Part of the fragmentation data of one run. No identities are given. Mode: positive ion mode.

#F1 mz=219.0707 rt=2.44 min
126.045	5
139.053	11
146.043	12
155.046	6
161.065	15
168.056	21
177.042	5
181.064	9
190.068	37
219.071	100

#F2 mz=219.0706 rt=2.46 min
126.044	5
139.051	7
146.041	9
155.048	9
159.051	4
161.065	12
168.055	26
181.063	8
190.069	34
219.070	100

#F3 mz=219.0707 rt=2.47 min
126.044	6
139.052	8
146.042	12
148.057	5
155.046	9
161.066	13
168.054	29
181.064	13
190.068	35
219.071	100

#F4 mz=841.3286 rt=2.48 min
385.149	19
443.149	100
444.151	13
445.161	8

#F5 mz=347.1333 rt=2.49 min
98.984	6
107.089	11
122.059	6
142.943	7
215.064	6
237.048	7
248.050	7
290.126	8
325.214	7
347.130	100

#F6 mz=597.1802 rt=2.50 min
439.140	5
457.092	4
497.247	10
517.162	4
517.221	100
518.226	20
597.182	37

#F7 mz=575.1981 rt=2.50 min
211.161	6
251.776	6
369.204	6
437.234	19
479.163	6
489.256	7
495.241	100
496.250	22
572.245	7
573.219	16

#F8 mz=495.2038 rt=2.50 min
82.892	8
157.120	7
187.119	8
407.206	7
433.212	8
438.192	7
449.181	7
479.255	8
492.203	13
495.207	100

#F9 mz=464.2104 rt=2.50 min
142.124	5
189.042	5
261.088	6
263.904	5
307.039	5
361.155	5
368.079	4
377.181	4
406.206	13
464.210	100

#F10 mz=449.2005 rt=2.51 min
103.036	8
306.157	13
319.138	20
363.162	88
364.169	13
375.166	16
376.170	7
391.187	7
447.186	7
449.203	100

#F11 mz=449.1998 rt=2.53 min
103.037	38
147.066	17
261.132	24
275.108	17
319.136	51
363.166	100
393.209	81
430.235	25
431.239	18
449.198	91

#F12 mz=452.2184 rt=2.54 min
275.111	9
319.137	7
363.163	8
393.211	66
394.212	14
449.199	4
450.208	8
452.217	100

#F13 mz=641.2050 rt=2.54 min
481.253	5
541.273	10
561.184	6
561.251	100
562.253	29
563.258	11
588.108	6
641.205	45

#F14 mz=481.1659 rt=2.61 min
189.044	2
195.054	1
207.055	3
251.084	2
277.098	2
423.155	6
437.170	1
479.176	3
479.245	2
481.164	100

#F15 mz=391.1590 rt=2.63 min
233.096	2
299.015	4
319.135	5
331.877	2
333.154	22
344.725	2
369.024	3
381.084	2
389.153	3
391.157	100

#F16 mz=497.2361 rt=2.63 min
349.186	11
407.190	47
408.191	13
419.185	5
495.205	100
497.239	56

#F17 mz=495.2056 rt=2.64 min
305.157	14
349.186	23
363.160	42
375.163	17
407.190	89
408.191	19
419.191	14
437.236	100
438.237	30
493.229	82

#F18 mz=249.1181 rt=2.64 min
160.058	8
161.068	14
163.032	24
174.077	8
183.077	13
205.090	16
207.058	10
225.065	7
227.106	15
249.120	100

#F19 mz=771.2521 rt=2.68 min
103.039	32
147.066	14
156.011	20
191.092	9
235.119	9
285.021	25
287.019	7
441.234	10
487.239	100
488.243	22

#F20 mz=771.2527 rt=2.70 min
103.038	36
147.065	11
156.013	18
191.092	9
235.117	10
285.021	32
287.018	9
441.231	9
487.239	100
488.242	19

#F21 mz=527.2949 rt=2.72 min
525.191	15
525.288	100
527.295	5

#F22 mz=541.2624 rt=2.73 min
89.060	5
263.058	5
393.209	11
394.098	7
407.205	5
451.214	31
454.225	4
538.256	15
539.232	64
541.263	100

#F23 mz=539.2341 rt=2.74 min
349.185	9
393.213	19
394.216	6
407.189	17
451.216	100
452.218	21
463.214	11
481.261	51
482.264	19
537.250	49

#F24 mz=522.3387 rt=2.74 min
89.060	52
133.086	48
134.092	4
177.113	24
221.139	9
503.307	100
504.311	20
505.313	8
520.333	90

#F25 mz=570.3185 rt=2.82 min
207.053	2
511.206	4
567.226	8
568.230	4
570.317	100

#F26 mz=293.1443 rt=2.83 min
103.039	11
140.030	15
154.028	28
189.049	12
196.084	8
205.020	10
211.060	16
251.085	10
271.135	18
293.145	100

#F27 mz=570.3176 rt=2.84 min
251.082	3
509.216	3
517.225	3
567.225	8
568.226	7
570.318	100

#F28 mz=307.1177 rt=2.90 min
146.042	35
155.048	35
159.049	43
168.054	100
181.063	60
203.076	55
225.089	53
247.103	50
256.107	38
269.116	29

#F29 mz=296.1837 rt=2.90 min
89.061	100
115.084	10
131.072	9
133.085	64
160.093	9
168.112	16
177.112	24
193.100	9
263.138	9
283.094	12

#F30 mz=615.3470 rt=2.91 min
613.244	45
613.341	100
615.347	9

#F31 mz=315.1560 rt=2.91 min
89.059	14
140.029	38
154.026	37
183.077	14
189.049	21
196.087	14
211.062	22
264.093	23
277.102	13
315.158	100

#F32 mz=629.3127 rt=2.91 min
569.316	15
627.318	100

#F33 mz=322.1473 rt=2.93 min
159.049	16
168.059	11
177.061	10
179.063	12
181.061	24
203.076	16
207.057	21
233.069	12
277.097	10
322.146	100

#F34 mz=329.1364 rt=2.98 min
103.039	8
146.042	8
159.049	10
168.054	29
181.063	30
203.075	14
207.055	8
225.089	11
251.079	9
329.137	100

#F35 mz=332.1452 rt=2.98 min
89.058	3
103.037	4
133.082	3
204.078	3
207.055	4
227.088	3
233.064	3
249.101	3
330.138	24
332.146	100

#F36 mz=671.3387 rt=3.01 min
375.160	2
451.218	2
525.284	2
539.270	3
583.297	3
613.337	13
614.335	4
668.358	2
669.324	2
671.341	100

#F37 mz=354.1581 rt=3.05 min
89.062	1
103.038	2
147.064	1
155.099	1
159.054	1
232.126	1
239.123	1
352.149	5
352.652	1
354.158	100

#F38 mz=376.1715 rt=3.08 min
103.039	5
147.064	1
151.064	1
173.080	2
181.064	1
195.093	1
217.105	1
373.663	2
374.163	3
376.171	100

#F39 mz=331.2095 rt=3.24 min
124.078	2
126.045	2
141.005	2
144.956	2
253.125	2
263.212	2
272.094	2
295.767	2
329.195	12
331.208	100

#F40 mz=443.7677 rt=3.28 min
89.061	5
103.039	6
442.213	100

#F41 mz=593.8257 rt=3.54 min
89.060	22
103.040	100
133.085	50
147.066	17
173.081	15
177.113	19
235.119	20
305.162	15
567.306	16
593.828	90

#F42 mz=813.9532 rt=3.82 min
103.038	39
123.082	27
157.100	53
169.100	29
201.122	29
227.142	29
805.927	30
811.466	39
811.984	33
813.950	100

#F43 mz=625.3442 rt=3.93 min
89.060	4
103.039	8
245.940	6
331.954	5
477.989	4
540.006	10
622.028	100
623.031	30

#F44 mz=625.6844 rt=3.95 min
103.038	5
245.937	7
246.921	6
247.933	6
393.972	9
540.004	10
558.020	6
622.028	100
623.034	43
624.030	12

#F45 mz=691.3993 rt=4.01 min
87.042	31
89.062	46
103.039	100
124.080	60
133.085	63
147.064	36
177.113	33
190.120	38
191.093	35
228.128	34

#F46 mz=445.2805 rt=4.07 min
78.978	16
157.089	16
163.087	14
185.007	11
215.126	13
225.028	11
229.133	11
317.121	17
429.322	11
445.277	100

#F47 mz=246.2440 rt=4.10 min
86.098	7
105.082	6
129.056	8
180.922	7
185.156	6
212.997	10
222.912	8
228.238	12
231.144	11
246.244	100

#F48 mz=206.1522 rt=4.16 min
105.071	29
122.094	20
165.138	14
183.112	5
185.097	6
206.156	100

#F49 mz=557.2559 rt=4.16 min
120.065	11
133.087	22
134.065	11
177.113	15
222.135	15
229.173	10
349.182	15
418.942	11
555.286	11
557.260	100

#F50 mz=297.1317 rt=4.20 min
79.016	7
95.081	14
127.074	7
175.100	6
203.145	6
215.057	7
233.086	7
237.111	24
237.150	7
297.133	100

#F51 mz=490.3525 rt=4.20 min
86.098	48
135.117	55
161.131	52
162.076	54
279.201	49
283.115	46
311.156	52
383.288	57
430.328	59
490.356	100

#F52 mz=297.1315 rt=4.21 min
83.010	6
95.085	9
113.057	6
119.080	5
194.200	4
237.104	9
239.176	7
251.156	5
277.193	5
297.133	100

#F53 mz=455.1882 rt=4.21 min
115.055	8
123.167	11
124.082	9
193.122	12
215.103	13
296.046	8
336.138	8
393.166	14
395.173	21
455.189	100

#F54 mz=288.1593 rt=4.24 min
112.074	10
135.121	11
137.063	11
143.048	15
189.161	13
203.070	69
226.023	12
228.235	10
245.226	9
288.161	100

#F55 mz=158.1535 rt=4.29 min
102.090	15
113.943	8
146.961	4
148.029	6
153.990	7
158.156	100

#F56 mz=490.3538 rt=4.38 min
89.058	12
165.945	18
273.223	15
293.248	11
413.330	10
430.337	13
431.332	15
472.333	14
487.283	12
490.356	100

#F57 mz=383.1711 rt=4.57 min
119.084	9
121.104	28
133.103	16
261.149	15
321.166	47
323.152	9
357.181	10
381.148	12
381.190	100
383.165	56

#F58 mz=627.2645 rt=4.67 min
133.087	13
177.124	11
245.156	22
354.939	13
376.210	15
507.221	11
603.313	18
624.036	100
625.020	22
627.258	61

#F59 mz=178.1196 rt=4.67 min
110.124	33
114.972	24
119.051	100
149.027	23

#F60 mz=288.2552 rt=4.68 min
81.068	48
109.067	50
137.077	55
186.184	47
209.070	50
213.143	65
242.250	67
243.252	60
270.243	100
285.071	47

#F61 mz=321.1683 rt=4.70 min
95.086	11
119.087	7
165.162	7
193.044	9
202.173	9
211.102	9
261.142	20
262.153	12
271.120	10
321.164	100

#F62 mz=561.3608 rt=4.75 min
155.105	11
281.001	8
321.182	10
363.203	9
433.899	8
489.223	8
491.286	11
516.978	11
559.301	8
561.357	100

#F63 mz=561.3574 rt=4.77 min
117.090	9
144.076	9
187.071	10
255.036	9
255.164	9
267.109	9
271.122	9
469.130	10
557.280	11
561.362	100

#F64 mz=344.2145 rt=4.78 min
121.101	14
130.997	20
162.053	11
163.148	13
189.168	24
271.087	10
285.199	12
288.209	13
342.217	11
344.213	100

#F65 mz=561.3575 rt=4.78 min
111.056	11
115.090	15
127.074	12
219.124	12
231.060	12
313.682	13
499.228	12
559.208	14
559.332	13
561.359	100

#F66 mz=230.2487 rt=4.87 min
85.105	8
161.813	6
175.140	6
227.105	4
230.250	100

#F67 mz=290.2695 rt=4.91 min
84.083	3
97.994	4
118.086	4
161.058	3
208.059	3
242.250	33
243.255	5
247.248	3
251.054	5
290.271	100

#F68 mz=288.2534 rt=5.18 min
83.089	6
85.064	8
88.074	21
106.087	100
107.083	6
152.820	7
227.202	19
242.245	16
243.253	11
288.257	66

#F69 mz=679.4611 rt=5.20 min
120.062	2
228.045	2
242.245	3
244.224	3
276.174	3
335.175	3
559.252	3
676.927	3
677.410	3
679.460	100

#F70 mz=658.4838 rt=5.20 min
99.084	16
115.079	21
117.091	100
167.102	17
175.134	70
233.175	50
291.218	38
343.132	23
357.145	20
595.326	20

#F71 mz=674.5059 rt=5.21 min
117.090	32
131.069	35
175.132	43
199.151	34
237.163	21
255.176	33
343.132	21
357.149	46
359.145	33
674.509	100

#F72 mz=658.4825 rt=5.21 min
89.057	9
115.073	9
117.091	100
118.093	9
175.132	31
233.175	24
250.155	8
357.149	9
536.303	11
655.327	19

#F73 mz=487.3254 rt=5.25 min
133.099	8
145.102	11
147.123	10
247.169	8
307.193	12
421.139	13
437.193	8
444.157	14
484.264	9
487.324	100

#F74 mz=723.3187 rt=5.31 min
129.069	22
247.170	18
357.279	100
358.281	52
375.285	17
415.285	38
663.300	17
665.313	18
721.434	18
723.316	57

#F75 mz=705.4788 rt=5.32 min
207.138	6
215.179	9
337.252	7
339.271	6
355.266	21
357.278	100
358.281	27
373.277	19
374.280	7
375.283	6

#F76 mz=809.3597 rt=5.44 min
81.036	19
119.087	13
133.103	17
161.097	11
203.116	11
367.220	11
689.318	14
749.342	21
750.337	14
809.352	100

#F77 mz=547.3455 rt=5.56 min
155.007	1
196.085	1
200.173	2
201.181	1
375.195	1
377.203	1
449.226	1
545.302	1
545.368	15
547.346	100

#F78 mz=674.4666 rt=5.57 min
89.061	14
133.087	8
177.116	5
199.169	100
200.175	25
201.124	5
299.199	10
349.179	12
657.443	12
674.465	61

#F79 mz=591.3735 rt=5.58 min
85.100	2
120.086	2
133.087	4
177.113	3
199.175	3
292.058	3
419.223	2
519.479	2
589.433	2
591.372	100

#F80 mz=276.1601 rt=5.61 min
86.097	7
96.091	6
154.943	8
202.111	6
231.213	6
246.115	7
253.227	8
260.126	21
261.134	15
276.156	100

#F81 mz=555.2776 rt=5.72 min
109.105	8
117.092	8
177.125	21
205.195	11
319.161	8
425.219	8
435.234	11
495.263	17
553.242	8
555.283	100

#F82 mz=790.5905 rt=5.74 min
89.058	29
131.071	100
133.087	23
177.114	22
221.126	28
233.172	21
433.194	25
450.233	21
536.878	22
790.595	97

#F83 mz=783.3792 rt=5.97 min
171.118	13
543.282	12
601.335	17
661.367	14
663.329	16
663.369	13
722.387	14
723.349	23
781.403	76
783.380	100

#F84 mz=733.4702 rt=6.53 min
89.059	8
133.081	4
253.217	8
254.216	4
352.277	5
497.289	6
525.301	4
557.317	5
677.378	8
733.471	100

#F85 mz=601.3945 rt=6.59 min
89.061	5
124.079	4
133.087	3
276.167	3
375.204	3
587.414	5
590.858	3
598.472	4
599.349	3
601.391	100

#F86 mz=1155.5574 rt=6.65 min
855.442	7
915.467	6
975.508	14
1033.527	7
1035.513	17
1036.516	10
1095.526	12
1096.545	9
1153.571	39
1155.562	100

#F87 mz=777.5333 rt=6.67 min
89.059	5
133.086	5
159.119	5
177.112	5
315.196	5
657.392	7
736.490	6
774.799	7
775.492	7
777.537	100

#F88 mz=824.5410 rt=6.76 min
133.086	3
171.116	3
188.102	3
595.329	5
763.424	3
820.492	5
821.515	5
822.009	4
822.539	3
824.542	100

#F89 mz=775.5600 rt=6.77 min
89.061	4
133.085	9
177.112	5
221.138	5
255.233	100
256.236	21
771.479	4
775.558	13

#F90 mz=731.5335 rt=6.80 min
89.059	15
133.088	12
135.118	9
255.232	100
256.237	19
311.273	11
611.377	9
671.393	7
713.510	8
731.537	29

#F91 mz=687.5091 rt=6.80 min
89.060	4
133.087	5
255.232	100
256.238	20
257.239	4
669.472	4
687.510	7

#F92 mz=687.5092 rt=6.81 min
89.060	9
133.088	4
255.232	100
256.236	20
669.480	8
687.507	9

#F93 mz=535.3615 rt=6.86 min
117.090	3
133.088	4
135.118	5
170.061	3
255.233	43
256.237	6
257.235	3
532.344	4
532.370	3
535.356	100

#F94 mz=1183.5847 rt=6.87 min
823.456	9
883.483	7
944.512	8
1063.545	19
1122.590	8
1123.569	12
1179.602	10
1180.600	7
1181.610	40
1183.592	100

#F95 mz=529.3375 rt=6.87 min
89.059	9
117.090	8
175.138	16
221.193	9
319.142	8
377.334	9
509.405	9
527.330	8
527.409	7
529.336	100

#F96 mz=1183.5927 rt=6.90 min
175.149	7
943.506	13
1003.539	8
1063.544	16
1123.570	19
1124.574	12
1179.632	8
1180.622	9
1181.605	30
1183.589	100

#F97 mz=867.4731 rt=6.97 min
567.362	7
627.389	9
687.408	5
747.436	5
807.458	14
808.449	6
863.522	7
864.493	7
865.489	37
867.472	100

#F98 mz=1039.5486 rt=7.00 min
557.394	8
799.465	10
859.478	11
919.516	10
977.538	8
979.525	11
980.521	7
1035.542	10
1037.563	34
1039.551	100

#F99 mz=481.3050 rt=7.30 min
83.082	32
89.061	100
177.120	37
233.170	30
261.182	36
270.156	35
283.258	60
459.396	43
478.317	34
479.330	35

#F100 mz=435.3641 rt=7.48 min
95.087	6
98.964	9
98.984	100
116.996	6
124.125	6
267.163	7
283.271	11
297.172	6
377.267	13
382.163	6

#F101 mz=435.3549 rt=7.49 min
98.984	100
114.059	10
116.993	6
135.118	5
183.123	7
184.205	5
267.171	8
377.271	6
422.399	9
424.336	6

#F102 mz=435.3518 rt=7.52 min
80.973	9
85.101	10
98.983	100
138.986	8
267.174	14
285.257	8
290.249	8
305.160	9
319.296	10
366.214	10

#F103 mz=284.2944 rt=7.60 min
89.053	5
101.061	4
133.085	6
137.135	4
146.103	3
177.161	4
208.882	3
243.227	5
259.877	5
284.296	100

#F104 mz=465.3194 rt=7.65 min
227.024	7
297.083	7
299.064	8
301.058	10
341.271	7
345.273	8
405.004	8
405.292	19
407.150	12
465.316	100

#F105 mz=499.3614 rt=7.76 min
89.061	11
109.099	17
137.107	9
151.144	11
207.206	10
211.168	13
234.231	8
291.228	8
383.370	12
499.358	100

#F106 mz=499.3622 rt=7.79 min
171.145	7
234.233	9
248.024	8
249.006	8
258.807	8
350.256	8
373.220	7
478.734	9
496.576	9
499.362	100

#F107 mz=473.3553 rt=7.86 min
115.109	30
116.118	20
117.090	100
173.151	21
175.132	48
233.175	20
291.217	27
292.222	17
349.261	19
471.324	25

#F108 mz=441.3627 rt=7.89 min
84.080	48
95.080	54
109.106	81
121.102	48
151.145	85
171.169	63
201.137	92
255.221	48
338.358	58
438.512	100

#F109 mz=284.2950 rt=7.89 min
107.086	9
137.084	7
241.863	9
265.187	5
268.285	8
284.292	100

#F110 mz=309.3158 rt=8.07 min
95.064	15
95.087	8
109.103	18
111.115	6
123.117	12
204.903	6
239.226	6
270.277	10
286.805	6
309.318	100

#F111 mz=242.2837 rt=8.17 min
85.103	13
86.106	3
151.111	8
173.057	4
199.015	4
210.901	3
237.876	2
242.286	100

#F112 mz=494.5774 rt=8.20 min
98.986	89
112.122	59
221.137	44
269.230	42
273.253	40
275.288	44
317.317	100
433.346	49
434.337	49
435.375	60

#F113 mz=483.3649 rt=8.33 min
111.106	7
133.088	8
145.099	8
200.207	7
246.048	10
263.858	7
283.279	9
426.370	9
480.559	7
483.364	100

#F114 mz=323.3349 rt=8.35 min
107.060	8
113.007	9
284.292	100
285.299	4
299.114	9
321.310	10
323.335	29

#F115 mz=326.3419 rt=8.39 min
120.079	4
131.087	4
174.992	4
215.180	4
284.299	12
284.815	4
285.290	4
295.757	4
324.326	6
326.344	100

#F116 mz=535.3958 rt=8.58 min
99.080	19
117.091	100
157.105	28
175.134	19
186.125	30
204.153	15
215.148	14
223.064	16
244.171	16
282.282	23

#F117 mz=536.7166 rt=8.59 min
81.030	26
117.090	100
118.094	15
175.133	68
186.125	41
215.149	25
233.178	43
244.168	15
282.277	45
291.214	18

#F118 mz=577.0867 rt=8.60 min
86.061	100
117.056	17
117.091	42
118.095	24
144.104	28
175.130	17
233.179	34
349.260	15
559.475	27
575.397	23

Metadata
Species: Homo sapiens
Acquired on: maXis impact HD
Study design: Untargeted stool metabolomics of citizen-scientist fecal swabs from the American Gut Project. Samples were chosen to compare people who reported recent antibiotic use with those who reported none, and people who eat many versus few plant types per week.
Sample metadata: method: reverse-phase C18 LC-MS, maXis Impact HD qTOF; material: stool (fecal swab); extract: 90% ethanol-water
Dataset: American Gut Phase 1 - Metabolomics
MassIVE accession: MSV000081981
